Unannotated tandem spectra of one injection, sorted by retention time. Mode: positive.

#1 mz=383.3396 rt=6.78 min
s [> 25 %] at m/z 81.0755 93.0757 95.0912 105.0751 107.0905 109.1059 121.1059 131.0904 133.1060 135.1216 143.0911 145.1058 147.1216 149.1369 157.1059 159.1218 161.1373 173.1372 199.1524 213.1673 365.3226.
m [5–25 %] at m/z 119.0900 185.1368 187.1518 201.1687 253.1985 281.2283 383.3346.

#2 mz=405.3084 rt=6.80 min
s [> 25 %] at m/z 145.1059 215.1835 309.2607 310.2643 337.2546 355.2652 369.2827.
m [5–25 %] at m/z 105.0754 107.0904 109.1059 121.1055 133.1063 147.1216 149.1372 159.1222 161.1368 173.1386 185.1355 187.1510 199.1535 201.1681 213.1666 227.1847 241.1993 319.2471 338.2607 356.2705 373.2762.

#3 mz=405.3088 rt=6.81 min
s [> 25 %] at m/z 145.1056 149.1370 159.1210 215.1847 309.2608 310.2630 337.2553 355.2671 369.2852.
m [5–25 %] at m/z 95.0908 105.0763 107.0906 121.1069 131.0894 133.1059 147.1217 149.1016 161.1371 185.1369 199.1505 201.1668 213.1677 227.1468 227.1817 245.1570 319.2418 356.2702 373.2785.

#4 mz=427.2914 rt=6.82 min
s [> 25 %] at m/z 149.1006 189.1325.
m [5–25 %] at m/z 85.0340 93.0748 95.0904 107.0877 119.0891 121.1048 133.1079 135.1206 149.1394 150.1034 165.0961 174.1104 175.1164 191.1123 201.1304 203.1484 337.2088 355.2161 424.3422 425.2945 425.3469.
w [≤ 5 %] at m/z 81.0752 109.1050 145.1072 147.1209 257.1941.

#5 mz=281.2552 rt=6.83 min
s [> 25 %] at m/z 79.0610 81.0761 83.0916 93.0754 95.0906 97.1065 105.0758 107.0906 109.1061 119.0905 121.1059 123.1217 133.1067 135.1218 147.1215 149.1368 161.1367.
m [5–25 %] at m/z 69.0770 91.0598 97.0689 111.0855 137.0999 137.1364 163.1523 175.1523 189.1702 245.2298 281.2529.

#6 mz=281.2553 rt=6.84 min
s [> 25 %] at m/z 69.0765 81.0757 83.0915 91.0593 93.0754 95.0907 97.1062 105.0754 107.0903 109.1064 119.0908 121.1064 133.1062 135.1218 147.1210 149.1365 161.1368.
m [5–25 %] at m/z 67.0609 79.0606 97.0709 111.0850 123.1211 137.1013 137.1361 139.1172 163.1522 175.1528 245.2292.

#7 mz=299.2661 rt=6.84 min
s [> 25 %] at m/z 81.0760 83.0913 93.0758 95.0909 97.1064 107.0909 109.1063 119.0906 121.1063 133.1059 135.1217 147.1214 149.1367 161.1378.
m [5–25 %] at m/z 67.0610 69.0764 79.0605 91.0594 97.0702 105.0754 111.0852 123.1217 137.1365 163.1522 175.1528 189.1683 245.2310 263.2397.

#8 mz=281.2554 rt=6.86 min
s [> 25 %] at m/z 67.0607 69.0768 79.0606 81.0755 83.0916 91.0597 93.0755 95.0905 97.1061 105.0760 107.0907 109.1061 119.0902 121.1054 123.1213 133.1059 135.1208 147.1215.
m [5–25 %] at m/z 97.0708 111.0864 123.0858 137.1026 149.1372 151.1529 161.1360 163.1532 175.1532 245.2276.

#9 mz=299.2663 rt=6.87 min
s [> 25 %] at m/z 81.0757 83.0911 93.0747 95.0907 97.1069 105.0749 107.0907 109.1063 119.0905 121.1063 133.1052 135.1212 147.1215 149.1368 161.1362.
m [5–25 %] at m/z 67.0610 69.0764 79.0601 91.0596 97.0703 111.0859 111.1223 123.1222 163.1527 175.1523 189.1697 245.2299 263.2400.

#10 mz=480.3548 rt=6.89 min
s [> 25 %] at m/z 104.1120 125.0044 181.0302 184.0773 240.1032.
m [5–25 %] at m/z 86.1023 149.1014 165.0951 166.0670 185.0807.
w [≤ 5 %] at m/z 95.0921 98.9890 105.1163 182.0328 205.1251 241.1074 356.1537.

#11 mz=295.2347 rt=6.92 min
s [> 25 %] at m/z 79.0596 81.0756 91.0590 93.0757 95.0548 95.0902 105.0762 107.0899 109.1052 149.0280 151.1167 161.1380 179.1478.
m [5–25 %] at m/z 81.0403 83.0540 105.0491 109.0694 119.0912 121.1058 133.1050 135.1210 139.1152 147.1214 153.1308 163.1159 165.1327 167.1085 277.2173.

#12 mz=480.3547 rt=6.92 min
s [> 25 %] at m/z 104.1125 125.0046 165.0961 181.0299 184.0776 240.1037 480.3476.
m [5–25 %] at m/z 86.1023 166.0673 185.0805 205.1269.
w [≤ 5 %] at m/z 87.1063 95.0907 98.9894 105.1146 109.1058 123.1231 137.1373 149.1024 166.0989 177.0960 191.1113 231.1393 241.1058 310.1490 356.1527 425.3445.

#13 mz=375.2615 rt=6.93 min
s [> 25 %] at m/z 151.0804 191.1106.
m [5–25 %] at m/z 123.0489 137.0659 149.0633 150.0724 152.0834 163.0812 165.0959 177.0965 189.0951 192.1141 205.1258 337.2072.
w [≤ 5 %] at m/z 81.0754 93.0745 95.0901 105.0765 119.0886 121.1067 123.0853 135.0843 135.1208 175.1518 176.0905 201.1677 217.1258 319.1965.

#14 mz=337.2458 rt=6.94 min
s [> 25 %] at m/z 123.0491.
m [5–25 %] at m/z 124.0520 137.0642 305.2151.
w [≤ 5 %] at m/z 111.0503 163.0775 243.0968 261.1044 277.2202 319.2010.

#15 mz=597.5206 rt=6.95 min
s [> 25 %] at m/z 97.1064 111.1219 245.2300 263.2399 281.2509.
m [5–25 %] at m/z 83.0912 95.0914 109.1057 125.1372 133.1059 135.1217 137.1007 147.1216 149.1370 151.1161 161.1372 163.1536 165.1319 167.1472 175.1519 179.1465 179.1830 181.1628 193.1625 207.1784 246.2331 264.2443 282.2535.

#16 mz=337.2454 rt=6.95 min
s [> 25 %] at m/z 123.0489.
m [5–25 %] at m/z 124.0528 137.0639 163.0802 277.2172 305.2132.
w [≤ 5 %] at m/z 83.0915 121.1071 149.0632 243.0930 261.1042 319.1987.

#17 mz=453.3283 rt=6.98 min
s [> 25 %] at m/z 453.3217.
m [5–25 %] at m/z 115.0412 137.0645.
w [≤ 5 %] at m/z 85.0362 93.0739 95.0915 107.0911 109.1044 119.0888 121.1073 123.0478 133.1065 135.1207 145.1015 149.1373 151.0811 159.1215 161.1385 165.0978 177.0972 187.1523 189.0935 189.1705 191.1083 205.1266 361.2745 450.3589 451.2968.

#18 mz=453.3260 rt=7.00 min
s [> 25 %] at m/z 95.0900 109.1053 115.0422 119.0903 137.0599 149.1369 151.0788 159.1212 165.0966 173.1384 317.2466 361.2692.
m [5–25 %] at m/z 85.0347 121.1056 123.0502 123.1202 133.1044 135.1218 139.1154 145.1047 147.1240 166.0958 205.1241 209.1233 357.2868 389.2173 447.2612 451.3588.

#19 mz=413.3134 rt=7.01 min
s [> 25 %] at m/z 137.0641 177.0946.
m [5–25 %] at m/z 81.0752 95.0907 105.0754 107.0905 109.0705 109.1065 119.0899 123.0514 123.1227 135.1234 138.0667 147.1205 149.0995 149.1370 151.0808 153.1329 161.1372 163.0801 165.0947 173.1369 189.0959 191.1104 192.1137 203.1091 205.1268 355.2203.

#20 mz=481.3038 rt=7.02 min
s [> 25 %] at m/z 104.1122 125.0050 149.1008 165.0950 184.0784 187.0416 224.0954 317.2474 318.2548.
m [5–25 %] at m/z 81.0758 83.0926 86.1024 98.9893 139.0789 147.1216 151.0792 166.1013 177.0969 181.0308 188.0458 205.1233 231.1418 240.1035 280.1582 315.2332 425.3459 479.2752 479.3141.

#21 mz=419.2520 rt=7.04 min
s [> 25 %] at m/z 197.0843.
m [5–25 %] at m/z 81.0760 95.0914 107.0907 109.1056 123.1226 133.1064 135.1213 145.1036 147.1212 151.1169 154.0670 159.1211 161.1364 173.1367 175.1528 181.0896 182.0633 191.0759 195.1058 198.0890 205.0913 219.1070 231.1038 235.0976 237.1170 263.1308 399.3257.

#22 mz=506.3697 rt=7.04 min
s [> 25 %] at m/z 104.1122 125.0045 181.0303 184.0773 240.1023.
m [5–25 %] at m/z 86.1020 105.1146 166.0661 185.0808.
w [≤ 5 %] at m/z 97.1082 98.9884 121.1060 131.0761 149.1367 182.0332 503.3435 504.3376.

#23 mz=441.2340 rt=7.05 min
s [> 25 %] at m/z 81.0759 109.1066 121.1043 135.1217 149.1003 149.1372 151.0820 165.0958 189.1317 191.1096 205.1245.
m [5–25 %] at m/z 93.0752 95.0926 105.0749 107.0927 119.0895 144.0910 147.1221 157.1068 159.1190 161.1377 163.1488 166.0973 175.1146 187.1494 189.1688 203.1479 439.2844.

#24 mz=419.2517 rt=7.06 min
s [> 25 %] at m/z 147.1218 149.1384 197.0852 399.3296.
m [5–25 %] at m/z 95.0914 107.0912 109.1055 119.0905 121.1044 123.1221 133.1056 135.1204 151.1163 159.1226 161.1367 163.1533 175.1510 189.1665 195.1041 198.0862 201.1675 219.1047 231.1031 235.0988 237.1907 243.2142 257.2298 400.3281.

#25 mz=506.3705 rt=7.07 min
s [> 25 %] at m/z 104.1115 125.0040 131.0748 181.0307 184.0777.
m [5–25 %] at m/z 86.1024 103.0812 166.0675 240.1025 503.3531 504.3555.
w [≤ 5 %] at m/z 105.1148 132.0763 135.1202 157.1052 182.0330 185.0823 189.1203 189.1651 224.0919 241.1053 327.1827.

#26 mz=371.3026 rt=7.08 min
s [> 25 %] at m/z 81.0768 93.0758 95.0912 105.0748 107.0912 109.1055 119.0895 121.1061 133.1061 135.1215 145.1056 147.1215 149.1376 159.1217 161.1362 163.1519 173.1360 175.1170 175.1510 187.1520 189.1672 201.1678 211.1518 215.1855 229.1593 235.1735 243.2136 261.1878.

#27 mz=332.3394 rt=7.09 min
s [> 25 %] at m/z 91.0601 240.2717.
m [5–25 %] at m/z 95.0912 241.2767.
w [≤ 5 %] at m/z 92.0623 93.0764 123.1229 133.1061 135.1204 147.1221.

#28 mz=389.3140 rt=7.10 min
s [> 25 %] at m/z 107.0905 109.1062 121.1061 133.1053 135.1217 147.1209 149.1371 161.1368 215.1831 371.2968.
m [5–25 %] at m/z 93.0755 95.0905 119.0906 145.1062 159.1211 163.1522 173.1361 175.1515 189.1685 201.1661 211.1518 229.1994 235.1725 243.2140 261.1876 321.2620 339.2717 372.3008.

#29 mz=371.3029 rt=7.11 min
s [> 25 %] at m/z 81.0751 93.0750 95.0911 105.0756 107.0907 109.1059 119.0899 121.1063 133.1064 135.1216 145.1053 147.1212 149.0992 149.1367 159.1213 161.1369 163.1536 173.1363 175.1521 177.1317 187.1527 189.1674 201.1693 211.1521 215.1837 229.1622 261.1890.
m [5–25 %] at m/z 243.2141.

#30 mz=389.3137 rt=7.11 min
s [> 25 %] at m/z 95.0918 107.0904 121.1064 133.1062 135.1210 147.1223 149.1374 161.1369 163.1522 175.1531 201.1684 215.1834 261.1887 371.2990.
m [5–25 %] at m/z 109.1068 119.0911 159.1211 173.1377 177.1326 187.1517 189.1681 203.1837 229.1982 235.1742 243.2152 321.2595 339.2702 372.3003.

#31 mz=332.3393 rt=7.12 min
s [> 25 %] at m/z 91.0598 240.2718 332.3345.
m [5–25 %] at m/z 109.1062 119.0904 135.1228 147.1193 149.1366 241.2757.
w [≤ 5 %] at m/z 133.1054.

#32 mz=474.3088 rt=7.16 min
s [> 25 %] at m/z 438.2925 474.3024.
m [5–25 %] at m/z 131.0742 149.1015 151.0817 165.0949 438.7934 439.2931.
w [≤ 5 %] at m/z 107.0904 109.1051 117.0983 121.1065 139.0274 145.1079 149.1375 163.1517 173.0889 174.0957 175.1534 177.0948 189.1315 191.1135 203.1493 203.1858 205.1256 252.1557 259.1440 472.3112.

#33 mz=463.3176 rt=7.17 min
s [> 25 %] at m/z 131.0750 151.0799.
m [5–25 %] at m/z 95.0914 103.0828 149.0993 152.0850 165.0962 191.1082 331.2135 403.2322.
w [≤ 5 %] at m/z 108.0901 123.0913 126.0253 137.1008 161.1395 167.0755 177.0949 204.1899 273.1700 327.1841 345.1911 425.3395 429.2935 447.2942 461.2770 461.3255.

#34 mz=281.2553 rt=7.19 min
s [> 25 %] at m/z 281.2512.
m [5–25 %] at m/z 225.1886.
w [≤ 5 %] at m/z 81.0769 83.0540 93.0758 95.0916 97.0326 99.0502 105.0734 107.0537 107.0899 109.0702 109.1051 111.0490 119.0907 121.0696 121.1061 123.0865 125.0643 133.1058 145.1058 147.1206 149.0287 155.1102 211.1720 223.1707 226.1934 239.2032.

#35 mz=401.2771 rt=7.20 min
s [> 25 %] at m/z 151.0799.
m [5–25 %] at m/z 123.0858 135.1223 152.0827 177.0949 189.0940 191.1112 205.1272.
w [≤ 5 %] at m/z 81.0757 95.0913 107.0925 109.1061 121.1053 123.1224 133.1066 149.1369 153.0882 161.1375 163.1154 176.0863 177.1314 192.1124 195.1414.

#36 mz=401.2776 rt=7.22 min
s [> 25 %] at m/z 151.0797 191.1106.
m [5–25 %] at m/z 135.1210 152.0831 177.0953 205.1267.
w [≤ 5 %] at m/z 95.0904 109.1058 121.1050 123.0843 177.1300 189.0936 192.1141 206.1293.

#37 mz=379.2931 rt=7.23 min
s [> 25 %] at m/z 123.0488.
m [5–25 %] at m/z 124.0521 333.2781 361.2771.
w [≤ 5 %] at m/z 95.0892 137.0634 149.0649 151.0768 163.0784 334.2872 362.2813.

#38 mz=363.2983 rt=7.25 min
s [> 25 %] at m/z 123.0484 137.0646 163.0798.
m [5–25 %] at m/z 95.0908 124.0527 149.0635.
w [≤ 5 %] at m/z 83.0906 97.1082 109.1057 111.0495 145.1065 165.0945 177.0955 345.2819 363.2952.

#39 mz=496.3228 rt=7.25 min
s [> 25 %] at m/z 98.9891 116.0747 155.0138 467.3128 493.2954 494.2977.
m [5–25 %] at m/z 95.0919 107.0916 135.1254 165.0938 173.0290 175.1417 184.0756 240.0996 313.1924 331.1755 331.2197 345.2368 389.2177 389.2606 447.2560 479.3472 494.3375.

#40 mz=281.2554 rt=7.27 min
s [> 25 %] at m/z 79.0607 81.0763 83.0912 93.0752 95.0913 97.0340 97.0696 107.0913 109.1057 121.1052 135.1229 149.1369 211.1730 225.1884 239.2050.
m [5–25 %] at m/z 67.0618 69.0757 83.0538 97.1067 109.0711 119.0903 125.0656 139.1173 153.1328 161.1360 163.1541 223.1724 226.1948.

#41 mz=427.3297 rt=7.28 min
s [> 25 %] at m/z 151.0802.
m [5–25 %] at m/z 135.0837 152.0830 175.1157 177.0949 191.1110 339.2229 357.2342.
w [≤ 5 %] at m/z 95.0914 105.0750 107.0901 109.1062 123.0851 123.1215 133.1064 135.1216 147.1199 149.1000 149.1363 161.1004 165.0961 189.0954 189.1307 192.1143 203.1143 203.1827 205.1264 321.2091.

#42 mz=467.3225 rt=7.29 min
s [> 25 %] at m/z 317.2470.
m [5–25 %] at m/z 151.0793 193.1244 194.1313 318.2502 465.2980.
w [≤ 5 %] at m/z 147.1152 149.1013 315.2299 317.1818 319.2587.

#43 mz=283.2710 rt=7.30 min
s [> 25 %] at m/z 69.0765 79.0601 81.0755 83.0915 93.0757 95.0910 97.0698 97.1066 107.0906 109.1061 111.0855 121.1062 125.1007 135.1217 139.1165 149.1373 153.1315 163.1526 281.2514.
m [5–25 %] at m/z 67.0611 83.0549 91.0598 111.1215 123.1210 167.1481 177.1683 191.1839 247.2469.

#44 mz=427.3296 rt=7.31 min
s [> 25 %] at m/z 151.0799.
m [5–25 %] at m/z 135.1219 152.0828 177.0939 191.1108 205.1264.
w [≤ 5 %] at m/z 95.0915 107.0906 109.1061 123.0852 123.1223 149.1368 165.0956 175.1163 192.1133 203.1094 203.1834 339.2249 357.2348.

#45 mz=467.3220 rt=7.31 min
s [> 25 %] at m/z 317.2478 467.3151.
m [5–25 %] at m/z 318.2521.
w [≤ 5 %] at m/z 149.1003 151.0800 152.0843 194.1302 261.1876 315.2333 319.2543 465.3012.

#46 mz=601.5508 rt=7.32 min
s [> 25 %] at m/z 247.2459 265.2562 283.2666.
m [5–25 %] at m/z 121.1057 125.1011 129.0960 135.1217 139.1164 143.1113 149.1373 153.1320 157.1276 163.1528 167.1471 171.1427 177.1683 181.1631 185.1575 191.1839 195.1785 199.1733 209.1942 213.1896 227.2040 248.2492 266.2597 284.2700.
w [≤ 5 %] at m/z 97.1065.

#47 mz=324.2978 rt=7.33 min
s [> 25 %] at m/z 67.0610 81.0756 93.0752 95.0911 109.1062 133.1059 306.2828 307.2704.
m [5–25 %] at m/z 62.0672 69.0773 79.0607 83.0913 91.0599 97.0703 97.1069 105.0741 107.0907 119.0905 121.1061 123.1222 135.1210 137.1376 147.1209 149.1360 161.1367 175.1525 263.2409 324.2934.

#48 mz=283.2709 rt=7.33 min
s [> 25 %] at m/z 69.0764 81.0762 83.0915 93.0754 95.0909 97.0704 97.1063 107.0910 109.1062 111.0857 121.1059 125.1008 135.1219 139.1163 149.1370 153.1320 163.1531 281.2510.
m [5–25 %] at m/z 67.0600 79.0596 91.0590 111.1219 123.1219 167.1481 177.1684 181.1625 191.1852 247.2450.

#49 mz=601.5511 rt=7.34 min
s [> 25 %] at m/z 247.2457 265.2564 283.2667.
m [5–25 %] at m/z 97.1063 121.1055 125.1012 129.0962 135.1211 139.1169 143.1115 149.1373 153.1322 157.1272 163.1533 167.1475 171.1423 177.1683 181.1630 185.1575 191.1838 195.1788 199.1734 209.1936 213.1887 227.2038 248.2496 266.2600 284.2706.

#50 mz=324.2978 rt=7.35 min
s [> 25 %] at m/z 67.0611 81.0757 93.0751 95.0908 109.1061 306.2822.
m [5–25 %] at m/z 62.0671 69.0767 79.0599 83.0911 91.0593 97.0700 97.1053 98.0655 105.0754 107.0905 119.0908 121.1058 123.1215 133.1060 135.1218 137.1364 147.1213 149.1381 161.1380 163.1531 186.2266 307.2677.

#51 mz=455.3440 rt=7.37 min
s [> 25 %] at m/z 115.0412.
m [5–25 %] at m/z 81.0763 95.0900 107.0927 109.1051 133.1056 147.1212 149.0993 151.0807 159.1201 161.1376 165.0943 191.1108 306.2827 324.2860 363.2943 364.2932 453.2588.

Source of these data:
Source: Mus musculus
MS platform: impact
Study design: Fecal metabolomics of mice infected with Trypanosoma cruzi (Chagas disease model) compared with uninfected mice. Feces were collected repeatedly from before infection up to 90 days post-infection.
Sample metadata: infection phase: post; material: feces; extract: 50% methanol; time: day 28 post-infection; method: LC-MS C18 positive ESI, maXis Impact; health: Chagas disease (infected); treatment: Trypanosoma cruzi infection (CL+Luc); latitude and longitude as deposited: 32.84 N, 117.26 W
Repository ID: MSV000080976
